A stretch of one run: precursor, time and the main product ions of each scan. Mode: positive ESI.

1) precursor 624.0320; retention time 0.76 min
strong (>30%): 622.028
medium (5-30%): 540.006 477.987 558.015
weak (<5%): 393.971 475.992

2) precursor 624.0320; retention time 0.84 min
strong (>30%): 622.029
medium (5-30%): 540.004 477.989 393.969 475.996 558.015
weak (<5%): 455.987 624.037

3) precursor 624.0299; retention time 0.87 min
strong (>30%): 622.029
medium (5-30%): 540.007 477.987 558.018
weak (<5%): 475.992

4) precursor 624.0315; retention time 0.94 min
strong (>30%): 622.028
medium (5-30%): 540.004 477.989 475.996

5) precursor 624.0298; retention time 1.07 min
strong (>30%): 622.028
medium (5-30%): 540.007 558.012 477.989
weak (<5%): 475.993

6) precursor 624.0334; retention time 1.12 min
strong (>30%): 622.029
medium (5-30%): 540.006 624.031 477.987 475.994
weak (<5%): 558.013

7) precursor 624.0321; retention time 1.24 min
strong (>30%): 622.029
medium (5-30%): 540.006 477.988
weak (<5%): 558.014 393.971 475.994 455.989

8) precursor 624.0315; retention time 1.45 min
strong (>30%): 622.029
medium (5-30%): 540.006 475.991
weak (<5%): 477.989 558.016 331.956 455.988

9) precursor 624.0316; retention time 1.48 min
strong (>30%): 622.029
medium (5-30%): 540.006 477.988 393.969 558.015 475.993
weak (<5%): 624.037 413.980

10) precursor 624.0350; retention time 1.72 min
strong (>30%): 622.029
medium (5-30%): 540.003 477.990 558.013 455.984
weak (<5%): 415.972

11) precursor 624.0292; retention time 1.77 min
strong (>30%): 622.030
medium (5-30%): 540.003 558.018
weak (<5%): 477.989 455.989

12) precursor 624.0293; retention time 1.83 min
strong (>30%): 622.030
medium (5-30%): 540.006 393.970 558.014 477.988 455.987
weak (<5%): 475.994 351.955

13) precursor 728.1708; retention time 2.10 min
strong (>30%): 377.083 163.039
medium (5-30%): 378.084 411.061 164.044 429.071 215.050 145.026 393.048 359.075
weak (<5%): 135.043 374.073

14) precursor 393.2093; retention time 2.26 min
strong (>30%): 393.209
medium (5-30%): 149.025 163.040
weak (<5%): 145.030 347.133

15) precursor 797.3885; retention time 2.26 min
strong (>30%): 409.184 411.198
medium (5-30%): 410.185 412.201
weak (<5%): 409.107

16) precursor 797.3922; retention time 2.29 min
strong (>30%): 409.184 411.198
medium (5-30%): 410.186 412.199 409.106 413.199

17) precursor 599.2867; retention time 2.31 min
strong (>30%): 599.288
medium (5-30%): 427.165 445.174 597.266 303.052 425.149 411.198 222.083
weak (<5%): 443.157 303.115 147.118 326.157 437.237

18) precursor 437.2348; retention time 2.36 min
strong (>30%): 437.235
medium (5-30%): 435.219

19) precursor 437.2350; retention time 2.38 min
strong (>30%): 437.237
medium (5-30%): 435.220
weak (<5%): 301.117

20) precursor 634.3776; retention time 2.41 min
strong (>30%): 634.378
medium (5-30%): 113.061 395.244 163.039 141.055 159.066 205.123 297.184 377.228
weak (<5%): 161.102 396.245 299.202 145.101 183.106 185.134

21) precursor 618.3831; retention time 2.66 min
strong (>30%): 618.383 540.005
medium (5-30%): 113.060 558.020 361.237 477.989 393.970 415.980 161.098 133.101 207.137 440.334 289.948 159.119 362.244 616.363 455.988 331.952 343.229 291.934 475.993 171.118

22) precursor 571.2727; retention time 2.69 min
strong (>30%): 569.312
medium (5-30%): 571.266 391.209 167.070 392.217

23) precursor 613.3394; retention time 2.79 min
strong (>30%): 613.340
medium (5-30%): 303.046
weak (<5%): 287.053 129.103

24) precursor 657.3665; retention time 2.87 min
strong (>30%): 657.365
medium (5-30%): 250.068 287.056 655.349
weak (<5%): 268.082

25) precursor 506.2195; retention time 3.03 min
strong (>30%): 416.187 343.158 416.690 270.130 419.211 343.661
medium (5-30%): 352.160 377.201 219.113 344.164 189.105 417.692 158.996 198.109 417.194 506.218 395.211 359.185 137.060 491.227 185.011 129.055

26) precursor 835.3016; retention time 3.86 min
strong (>30%): 383.086 365.076 339.096 384.089
medium (5-30%): 337.082 641.222 355.091 401.099 642.223 366.081 285.124 340.100 160.038 311.101 655.242 438.200 595.212 673.251 420.193
weak (<5%): 623.213 674.257 338.084

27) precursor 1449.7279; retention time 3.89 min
strong (>30%): 299.200 301.215 445.258 463.268 187.148 255.211 427.247 253.195 243.086 159.117 203.181 409.236 281.190 145.101 459.235 313.181 185.132 423.217 147.117 446.261 199.148 157.101

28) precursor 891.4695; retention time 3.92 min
strong (>30%): 891.467 713.423
medium (5-30%): 395.204 711.407 714.422 175.147 519.255 697.304 712.408 889.449 699.321 521.272 176.152 203.050 700.321 397.210 396.200 161.132 715.430
weak (<5%): 133.103 423.233 492.240

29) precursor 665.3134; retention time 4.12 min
strong (>30%): 363.089 365.106 665.312
medium (5-30%): 364.091
weak (<5%): 203.052 147.080

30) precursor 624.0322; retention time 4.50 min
strong (>30%): 622.029
medium (5-30%): 540.008 477.986 558.016
weak (<5%): 393.968 475.987

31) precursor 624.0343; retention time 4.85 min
strong (>30%): 622.029
medium (5-30%): 540.004 477.990 558.019
weak (<5%): 475.993 331.957

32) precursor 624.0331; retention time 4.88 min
strong (>30%): 622.029
medium (5-30%): 540.005 475.992 558.016 455.985 477.988
weak (<5%): 624.031

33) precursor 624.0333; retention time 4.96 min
strong (>30%): 622.030
medium (5-30%): 540.006 475.999 477.990 558.014 393.970

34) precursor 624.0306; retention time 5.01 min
strong (>30%): 622.028
medium (5-30%): 540.005 477.988 558.016

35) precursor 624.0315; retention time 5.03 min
strong (>30%): 622.029
medium (5-30%): 540.005 475.997 477.988 393.968
weak (<5%): 558.015

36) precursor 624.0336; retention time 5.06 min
strong (>30%): 622.029
medium (5-30%): 540.006 477.987 558.017
weak (<5%): 455.985

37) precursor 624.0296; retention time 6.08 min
strong (>30%): 622.030
medium (5-30%): 540.005 558.020 477.986
weak (<5%): 393.969 475.992 455.984

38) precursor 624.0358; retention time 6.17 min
strong (>30%): 622.029
medium (5-30%): 540.004 477.989 558.015 475.988 393.969
weak (<5%): 415.977 351.961

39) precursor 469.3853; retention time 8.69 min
strong (>30%): 469.386
weak (<5%): 227.178

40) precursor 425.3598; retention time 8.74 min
strong (>30%): 425.360
weak (<5%): 423.333

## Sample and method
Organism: Capsicum annuum
Instrument: maXis
This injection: material: yellow leaf; method: maXis QTOF, C18, positive mode
Dataset: 3D Nightshade MaXis
MassIVE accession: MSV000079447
